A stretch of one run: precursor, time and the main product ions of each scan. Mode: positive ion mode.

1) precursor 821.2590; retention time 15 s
| m/z | rel. int. |
|---|---|
| 135.0038 | 2 |
| 200.2364 | 100 |
| 201.2395 | 18 |
| 203.0536 | 16 |
| 644.0164 | 5 |

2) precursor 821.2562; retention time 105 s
| m/z | rel. int. |
|---|---|
| 200.2373 | 100 |
| 201.2404 | 17 |
| 203.0502 | 14 |
| 644.0062 | 3 |

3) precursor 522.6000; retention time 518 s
| m/z | rel. int. |
|---|---|
| 184.0756 | 3 |
| 270.3204 | 4 |
| 522.5987 | 100 |

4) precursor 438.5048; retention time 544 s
| m/z | rel. int. |
|---|---|
| 438.4360 | 5 |
| 438.5034 | 100 |

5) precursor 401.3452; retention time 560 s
| m/z | rel. int. |
|---|---|
| 124.9985 | 12 |
| 184.0728 | 100 |
| 203.0514 | 7 |
| 250.2511 | 5 |
| 264.2685 | 60 |
| 265.2711 | 10 |
| 399.3093 | 11 |

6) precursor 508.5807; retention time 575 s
| m/z | rel. int. |
|---|---|
| 240.2643 | 3 |
| 256.3024 | 4 |
| 508.5818 | 100 |

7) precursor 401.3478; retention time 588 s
| m/z | rel. int. |
|---|---|
| 86.0930 | 6 |
| 124.9996 | 16 |
| 184.0732 | 100 |
| 185.0760 | 5 |
| 236.2387 | 5 |
| 250.2489 | 9 |
| 264.2676 | 73 |
| 265.2716 | 13 |
| 399.3103 | 11 |

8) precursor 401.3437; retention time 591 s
| m/z | rel. int. |
|---|---|
| 124.9996 | 5 |
| 184.0731 | 100 |
| 185.0745 | 10 |
| 250.2473 | 4 |
| 264.2686 | 68 |
| 265.2716 | 14 |
| 399.3085 | 14 |

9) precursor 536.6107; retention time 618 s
| m/z | rel. int. |
|---|---|
| 97.1009 | 12 |
| 111.1145 | 10 |
| 145.1004 | 10 |
| 200.2354 | 9 |
| 203.0522 | 15 |
| 282.2765 | 12 |
| 309.1081 | 7 |
| 365.1671 | 8 |
| 492.5543 | 7 |
| 536.6129 | 100 |

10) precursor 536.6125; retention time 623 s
| m/z | rel. int. |
|---|---|
| 111.1148 | 11 |
| 157.0989 | 6 |
| 161.1331 | 7 |
| 200.2406 | 6 |
| 203.0512 | 20 |
| 209.1281 | 7 |
| 282.2768 | 12 |
| 444.3871 | 6 |
| 534.5990 | 10 |
| 536.6115 | 100 |

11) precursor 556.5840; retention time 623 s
| m/z | rel. int. |
|---|---|
| 214.2531 | 11 |
| 554.5623 | 5 |
| 556.5830 | 100 |

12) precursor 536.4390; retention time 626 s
| m/z | rel. int. |
|---|---|
| 97.0984 | 24 |
| 133.1044 | 22 |
| 157.1009 | 22 |
| 175.1513 | 22 |
| 185.1341 | 21 |
| 203.0512 | 100 |
| 267.2062 | 27 |
| 282.2794 | 44 |
| 444.3737 | 29 |
| 534.5584 | 29 |

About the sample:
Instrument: maXis
Run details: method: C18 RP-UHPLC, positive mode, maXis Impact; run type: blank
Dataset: GFOP - Food - Plate8 normalLQ
